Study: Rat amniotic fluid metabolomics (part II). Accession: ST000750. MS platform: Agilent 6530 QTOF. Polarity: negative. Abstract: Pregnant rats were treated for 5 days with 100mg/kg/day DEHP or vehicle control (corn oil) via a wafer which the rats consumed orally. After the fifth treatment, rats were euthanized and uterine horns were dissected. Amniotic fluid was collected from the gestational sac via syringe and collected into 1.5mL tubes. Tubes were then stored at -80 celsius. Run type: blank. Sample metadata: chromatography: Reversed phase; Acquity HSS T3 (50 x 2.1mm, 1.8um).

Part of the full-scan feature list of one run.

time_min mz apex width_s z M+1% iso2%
21.78 517.245 6.3e3 4 - - -
21.78 485.234 3.1e3 3 1 31 -
21.78 966.570 2.8e3 4 1 57 32
21.78 507.221 2.6e3 3 - - -
21.78 899.518 2.0e3 3 - - -
21.78 549.181 1.6e3 3 - - -
21.78 257.128 1.6e3 4 - - -
21.78 405.264 1.5e3 8 - - -
21.78 365.141 1.7e3 23 - - -
21.78 546.298 1.6e3 3 - - -
21.79 499.275 7.8e3 2 - - -
21.79 284.223 6.6e3 3 - - -
21.79 239.165 5.5e3 4 - - -
21.79 566.254 1.7e3 3 - - -
21.80 516.287 3.1e3 3 - - -
21.80 369.257 2.4e3 3 - - -
21.81 365.231 4.9e3 7 1 20 -
21.81 333.219 4.8e3 7 1 21 -
21.81 243.196 2.3e3 4 - - -
21.81 942.572 2.3e3 4 - - -
21.81 114.934 1.6e3 49 - - -
21.82 790.552 5.4e3 4 1 50 -
21.82 235.170 3.7e3 3 - - -
21.82 491.337 1.8e3 3 - - -
21.83 596.274 5.0e3 6 1 32 42
21.83 871.555 1.6e3 6 1 62 -
21.83 610.246 9.5e3 6 1 41 19
21.83 624.261 8.2e3 5 1 45 16
21.83 668.272 6.8e3 5 1 37 12
21.83 478.297 4.7e3 4 - - -
21.83 674.290 4.2e3 5 1 31 -
21.83 736.259 3.2e3 5 1 39 -
21.83 804.246 1.8e3 5 1 30 -
21.83 664.260 1.6e3 10 1 37 65
21.85 943.576 2.0e3 5 1 59 -
21.85 248.962 1.5e3 25 - - -
21.85 806.555 1.4e3 4 1 42 -
21.86 405.264 3.8e3 3 1 29 -
21.86 495.323 1.5e3 5 - - -
21.87 293.212 5.7e3 3 1 16 -
21.87 377.189 3.3e3 2 - - -
21.87 517.173 2.1e3 3 - - -
21.87 503.331 1.8e3 11 1 42 -
21.87 389.230 1.8e3 5 - - -
21.87 535.395 1.7e3 4 - - -
21.87 880.533 1.5e3 3 1 58 -
21.87 420.154 1.5e3 2 - - -
21.88 301.220 4.1e3 3 - - -
21.88 543.386 3.7e3 4 - - -
21.88 419.155 2.3e3 3 - - -
21.88 946.637 1.9e3 3 1 76 -
21.88 448.156 1.5e3 5 - - -
21.88 359.218 1.5e3 5 - - -
21.88 345.243 1.0e4 6 1 27 -
21.88 585.344 6.3e3 5 - - -
21.88 922.618 4.1e3 4 1 53 30
21.88 349.238 3.7e3 15 1 30 -
21.88 621.321 3.5e3 4 1 45 -
21.88 586.335 3.2e3 4 1 37 -
21.88 749.534 2.9e3 3 1 52 31
21.89 465.281 6.9e3 3 1 30 -
21.89 269.212 6.2e3 8 - - -
21.89 497.295 5.6e3 3 - - -
21.89 431.314 5.4e3 7 1 25 -
21.89 337.238 5.2e3 18 1 24 -
21.89 478.313 2.9e3 2 - - -
21.89 499.320 2.4e3 4 - - -
21.89 559.258 2.0e3 3 - - -
21.89 347.228 1.7e3 4 - - -
21.90 325.238 7.2e3 8 1 23 -
21.90 529.300 5.6e3 2 - - -
21.90 322.246 3.5e3 6 - - -
21.90 136.892 2.4e3 58 - - -
21.90 513.295 1.8e3 6 - - -
21.90 102.952 1.7e3 3 - - -
21.91 132.940 3.3e3 39 - - -
21.91 523.357 1.5e3 12 1 41 -
21.92 400.249 6.3e3 3 1 35 -
21.92 309.169 1.7e3 11 - - -
21.93 838.559 1.7e3 4 1 51 -
21.93 622.292 5.6e3 3 - - -
21.93 700.304 4.4e3 4 1 35 -
21.93 489.340 2.5e3 3 1 29 -
21.93 463.324 1.6e3 7 - - -
21.94 694.288 8.3e3 4 1 39 9
21.94 353.213 5.6e3 3 1 27 -
21.94 504.312 5.1e3 4 - - -
21.94 762.276 4.1e3 3 - - -
21.94 950.648 3.5e3 3 1 57 35
21.94 816.489 2.8e3 3 1 38 -
21.94 830.262 1.9e3 5 - - -
21.94 684.261 1.7e3 6 1 44 55
21.94 712.262 1.7e3 3 1 45 59
21.94 690.272 1.5e3 4 - - -
21.95 129.937 4.3e3 9 - - -
21.95 433.319 2.7e3 4 - - -
21.96 995.611 6.9e3 3 1 56 24
21.96 383.229 5.8e3 2 1 24 -
21.96 173.926 5.0e3 14 - - -
21.96 115.954 1.5e3 12 - - -
21.97 317.213 6.9e3 3 1 25 -
21.97 544.268 4.2e3 3 - - -
21.97 132.868 2.1e3 379 - - -
21.97 646.283 2.0e3 4 1 41 65
21.97 589.545 1.6e3 4 - - -
21.97 466.298 1.6e3 5 - - -
21.97 393.280 1.5e3 5 1 33 -
21.98 656.314 9.2e3 4 1 33 8
21.98 594.302 6.9e3 5 1 31 -
21.98 674.275 4.3e3 4 1 43 21
21.98 381.259 4.0e3 14 1 28 -
21.98 507.329 3.9e3 3 - - -
21.98 718.284 3.3e3 3 1 40 -
21.98 598.248 3.2e3 4 1 48 -
21.98 957.597 2.6e3 3 - - -
21.98 553.329 2.5e3 4 - - -
21.98 583.327 2.4e3 5 - - -
21.98 576.205 2.4e3 4 - - -
21.98 724.294 2.1e3 4 - - -
21.98 159.946 1.8e3 18 - - -
21.98 662.289 1.7e3 5 - - -
21.98 519.303 1.6e3 4 - - -
21.98 786.271 1.6e3 5 1 36 -
21.98 660.261 3.7e3 5 1 50 -
21.98 602.300 3.0e3 4 1 38 45
21.98 380.261 3.0e3 7 - - -
21.98 680.310 1.9e3 3 - - -
21.98 584.293 1.7e3 3 - - -
21.98 982.603 1.5e3 2 - - -
21.99 568.266 4.4e3 3 - - -
21.99 508.321 1.9e3 3 - - -
21.99 499.331 1.7e3 4 - - -
21.99 630.241 1.6e3 3 - - -
22.00 343.229 4.6e3 4 1 31 -
22.00 606.296 2.5e3 3 - - -
22.00 498.320 2.4e3 4 - - -
22.00 600.208 2.4e3 3 - - -
22.00 115.920 2.1e3 35 - - -
22.00 503.324 2.1e3 3 - - -
22.01 552.332 4.7e3 3 - - -
22.01 433.297 3.4e3 5 1 34 -
22.01 407.281 3.2e3 8 1 31 -
22.01 592.266 2.5e3 3 - - -
22.02 98.939 3.2e3 43 - - -
22.02 369.245 2.6e3 13 1 25 -
22.02 480.340 1.9e3 13 - - -
22.02 447.309 1.4e3 8 - - -
22.03 483.366 5.4e3 4 1 39 -
22.03 505.348 2.5e3 5 - - -
22.03 134.894 5.3e3 5 - - -
22.03 128.950 4.2e3 30 - - -
22.03 409.294 3.7e3 4 1 31 -
22.03 335.218 3.1e3 2 1 21 -
22.03 405.265 2.9e3 5 1 24 -
22.03 361.239 2.6e3 6 1 20 -
22.03 136.892 2.5e3 6 - - -
22.03 423.136 2.2e3 3 - - -
22.03 462.329 1.9e3 4 - - -
22.03 421.293 1.6e3 11 1 33 -
22.04 325.112 4.8e3 3 1 35 -
22.04 344.085 2.8e3 3 - - -
22.04 333.221 2.7e3 4 - - -
22.04 467.334 1.9e3 14 - - -
22.04 309.174 1.6e3 4 - - -
22.04 459.311 1.5e3 9 - - -
22.05 622.291 4.8e3 2 - - -
22.05 700.308 4.7e3 4 1 31 -
22.05 269.212 3.4e3 3 - - -
22.05 762.279 2.6e3 4 1 37 -
22.05 882.588 2.4e3 2 - - -
22.05 744.516 2.4e3 3 1 49 -
22.05 465.329 1.5e3 8 - - -
22.06 694.288 6.9e3 3 1 36 -
22.06 354.114 6.0e3 3 - - -
22.06 700.302 3.7e3 5 1 39 -
22.06 373.117 3.4e3 3 - - -
22.06 365.235 2.4e3 6 1 29 -
22.06 816.554 2.4e3 3 - - -
22.06 557.459 1.9e3 3 1 37 -
22.06 393.285 1.9e3 4 - - -
22.06 213.184 1.7e3 4 - - -
22.06 712.259 1.6e3 3 - - -
22.07 504.311 8.9e3 5 - - -
22.07 585.342 2.1e3 3 1 46 -
22.07 497.344 1.8e3 6 1 42 43
22.08 818.590 3.1e3 4 1 50 21
22.08 589.545 2.3e3 4 - - -
22.09 345.213 4.4e3 2 - - -
22.09 341.215 4.0e3 3 - - -
22.09 602.303 2.1e3 4 - - -
22.10 580.300 4.8e3 5 - - -
22.10 576.205 3.1e3 3 1 38 -
22.10 528.310 2.3e3 6 - - -
22.10 953.565 2.0e3 2 - - -
22.10 675.278 1.7e3 4 - - -
22.10 529.343 1.5e3 8 - - -
22.11 544.267 6.8e3 3 1 25 -
22.11 977.562 2.6e3 3 1 55 -
22.11 600.203 2.1e3 4 1 44 -
22.11 624.209 1.5e3 3 - - -
